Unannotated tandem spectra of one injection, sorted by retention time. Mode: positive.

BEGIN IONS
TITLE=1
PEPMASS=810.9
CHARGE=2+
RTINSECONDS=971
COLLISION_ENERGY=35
1222.7 4
1221.7 11
1166.6 4
1165.7 11
1164.6 19
1066.6 3
1065.6 7
994.6 4
794.2 6
793.1 10
789.1 3
788.1 20
737.5 18
736.7 100
727.6 5
723.2 8
722.4 7
681.5 3
680.2 64
666.5 8
665.8 8
439.2 2
308.3 4
END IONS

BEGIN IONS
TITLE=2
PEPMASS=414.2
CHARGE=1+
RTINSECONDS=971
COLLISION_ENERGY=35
397.0 100
396.4 18
379.0 40
346.0 2
END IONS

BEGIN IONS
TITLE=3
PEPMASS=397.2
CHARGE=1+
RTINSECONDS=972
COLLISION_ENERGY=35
380.3 2
379.0 100
361.2 11
348.4 3
279.2 3
END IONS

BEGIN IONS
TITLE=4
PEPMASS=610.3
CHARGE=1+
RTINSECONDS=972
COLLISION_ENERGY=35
592.4 3
591.6 3
578.3 9
577.3 26
450.3 3
449.3 20
448.3 95
437.2 3
436.2 13
434.3 3
399.2 4
398.3 24
397.3 100
395.4 4
381.3 2
369.3 2
368.3 9
367.6 2
366.3 5
365.3 13
348.3 2
336.2 2
236.3 9
224.2 2
195.1 16
192.1 2
174.2 2
END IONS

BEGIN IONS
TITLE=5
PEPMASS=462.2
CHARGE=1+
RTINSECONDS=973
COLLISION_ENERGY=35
444.8 32
444.1 10
426.9 94
425.9 12
349.3 6
265.2 100
247.2 3
END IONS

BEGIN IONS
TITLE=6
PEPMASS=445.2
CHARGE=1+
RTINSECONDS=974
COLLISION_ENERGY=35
428.3 5
427.3 34
426.6 7
331.2 8
330.1 100
285.2 3
265.2 20
217.2 22
END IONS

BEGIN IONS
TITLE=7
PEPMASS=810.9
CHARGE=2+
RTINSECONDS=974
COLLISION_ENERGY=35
1223.5 4
1222.7 11
1221.6 11
1166.7 5
1165.7 22
1164.6 35
1066.6 9
1065.6 12
994.6 7
793.9 9
793.1 12
789.1 4
788.1 27
780.2 5
737.9 4
737.1 96
736.4 96
728.4 5
727.6 7
723.6 6
722.7 30
681.0 17
680.1 100
667.2 5
666.1 30
456.4 4
421.2 3
308.2 6
END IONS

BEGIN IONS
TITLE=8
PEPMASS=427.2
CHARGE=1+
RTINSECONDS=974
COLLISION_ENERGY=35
265.1 100
247.1 9
END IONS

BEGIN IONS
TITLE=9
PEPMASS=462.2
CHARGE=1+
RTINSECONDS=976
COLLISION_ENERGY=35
444.9 35
444.1 5
426.8 92
425.6 5
265.1 100
247.1 3
END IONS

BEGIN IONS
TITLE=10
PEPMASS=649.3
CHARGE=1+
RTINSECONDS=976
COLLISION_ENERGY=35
359.2 2
358.3 10
205.1 100
188.1 36
END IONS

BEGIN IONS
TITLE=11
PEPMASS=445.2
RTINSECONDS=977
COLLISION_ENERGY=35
428.3 8
427.1 82
426.4 22
409.2 3
331.3 11
330.2 100
304.3 2
301.8 2
285.3 2
284.2 3
283.1 2
265.1 84
247.1 4
217.2 27
201.0 3
END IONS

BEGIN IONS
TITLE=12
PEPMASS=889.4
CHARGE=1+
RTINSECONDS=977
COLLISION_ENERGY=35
851.0 6
802.1 18
726.8 10
724.7 14
719.1 15
665.9 2
651.2 12
641.2 8
635.4 7
606.9 6
589.2 9
564.8 5
553.4 8
538.1 4
444.7 22
444.0 34
427.3 17
426.7 37
407.3 8
302.2 3
287.3 3
265.2 100
END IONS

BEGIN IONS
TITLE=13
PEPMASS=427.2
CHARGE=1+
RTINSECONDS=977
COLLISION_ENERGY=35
265.1 100
247.2 7
END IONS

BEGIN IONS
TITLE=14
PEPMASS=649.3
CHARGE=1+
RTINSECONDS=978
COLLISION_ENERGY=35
358.2 7
205.1 100
188.1 38
END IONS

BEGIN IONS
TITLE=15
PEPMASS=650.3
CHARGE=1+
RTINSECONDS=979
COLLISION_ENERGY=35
358.3 2
206.2 9
205.1 100
189.2 3
188.2 38
END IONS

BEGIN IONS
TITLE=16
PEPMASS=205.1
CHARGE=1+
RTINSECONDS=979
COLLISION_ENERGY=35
189.2 11
188.1 100
END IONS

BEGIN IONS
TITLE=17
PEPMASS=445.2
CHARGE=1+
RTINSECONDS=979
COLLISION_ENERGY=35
435.0 2
427.0 73
405.6 2
398.3 3
331.3 7
330.0 100
303.6 2
284.2 2
265.3 51
248.7 4
229.4 4
218.1 7
217.3 10
205.2 3
199.1 3
188.2 3
152.1 3
END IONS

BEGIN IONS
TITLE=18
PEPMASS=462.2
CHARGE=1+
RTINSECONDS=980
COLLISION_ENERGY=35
452.7 3
445.0 19
444.4 17
443.3 2
426.7 99
426.0 7
265.2 100
247.2 3
END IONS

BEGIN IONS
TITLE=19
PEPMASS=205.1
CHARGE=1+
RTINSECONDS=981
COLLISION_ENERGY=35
189.1 10
188.1 100
END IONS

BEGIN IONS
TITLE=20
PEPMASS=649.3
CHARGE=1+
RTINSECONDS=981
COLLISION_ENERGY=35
359.1 3
358.2 19
205.1 100
188.2 40
END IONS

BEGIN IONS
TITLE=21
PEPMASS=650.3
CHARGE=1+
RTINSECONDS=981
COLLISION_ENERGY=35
359.2 5
358.3 5
206.2 11
205.1 100
189.2 4
188.1 38
END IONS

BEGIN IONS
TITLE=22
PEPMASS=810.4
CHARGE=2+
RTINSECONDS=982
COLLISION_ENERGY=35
1223.7 3
1222.6 6
1221.6 8
1166.5 3
1165.6 10
1164.6 18
1066.7 4
1065.5 8
995.5 3
994.4 3
794.6 2
793.9 3
793.1 4
789.2 4
788.2 15
780.4 2
737.6 16
736.7 100
728.1 5
723.4 2
722.7 14
681.1 11
680.1 58
672.1 2
671.2 2
667.2 4
666.2 16
308.3 2
END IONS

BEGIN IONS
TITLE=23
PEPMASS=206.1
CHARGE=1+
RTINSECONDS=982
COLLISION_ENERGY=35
189.1 12
188.1 100
END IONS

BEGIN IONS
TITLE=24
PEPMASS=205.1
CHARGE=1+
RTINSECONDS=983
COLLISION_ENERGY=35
189.1 10
188.1 100
END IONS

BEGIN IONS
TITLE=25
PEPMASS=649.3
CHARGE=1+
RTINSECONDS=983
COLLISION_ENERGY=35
478.3 3
445.4 2
359.2 11
358.2 60
341.3 2
205.1 100
188.2 37
END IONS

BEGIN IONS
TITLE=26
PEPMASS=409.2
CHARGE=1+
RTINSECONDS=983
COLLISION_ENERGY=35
205.1 100
188.1 36
146.2 4
END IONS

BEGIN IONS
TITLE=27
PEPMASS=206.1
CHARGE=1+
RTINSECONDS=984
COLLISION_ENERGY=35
189.1 11
188.1 100
END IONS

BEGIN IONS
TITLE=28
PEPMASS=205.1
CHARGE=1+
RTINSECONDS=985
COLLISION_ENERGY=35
189.2 10
188.2 100
END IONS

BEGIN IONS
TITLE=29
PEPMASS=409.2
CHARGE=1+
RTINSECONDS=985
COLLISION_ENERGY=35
205.1 100
188.1 35
146.1 3
END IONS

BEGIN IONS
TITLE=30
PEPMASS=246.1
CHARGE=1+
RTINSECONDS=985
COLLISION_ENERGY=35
246.1 8
238.7 31
236.9 28
233.3 17
230.2 44
229.3 58
228.2 100
227.2 36
225.5 21
218.1 35
216.2 79
204.1 56
203.0 39
200.2 42
185.1 8
182.1 8
175.5 17
174.2 11
171.2 28
161.3 11
159.2 13
156.1 8
153.4 26
152.4 16
135.3 10
132.0 8
113.1 38
87.0 8
END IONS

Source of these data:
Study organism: Glycine max
Mass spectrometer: LTQ-FT (Thermo Fisher Scientific)
This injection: tissue: green seed; cultivar: Tanbakuro; organism: Glycine max
Data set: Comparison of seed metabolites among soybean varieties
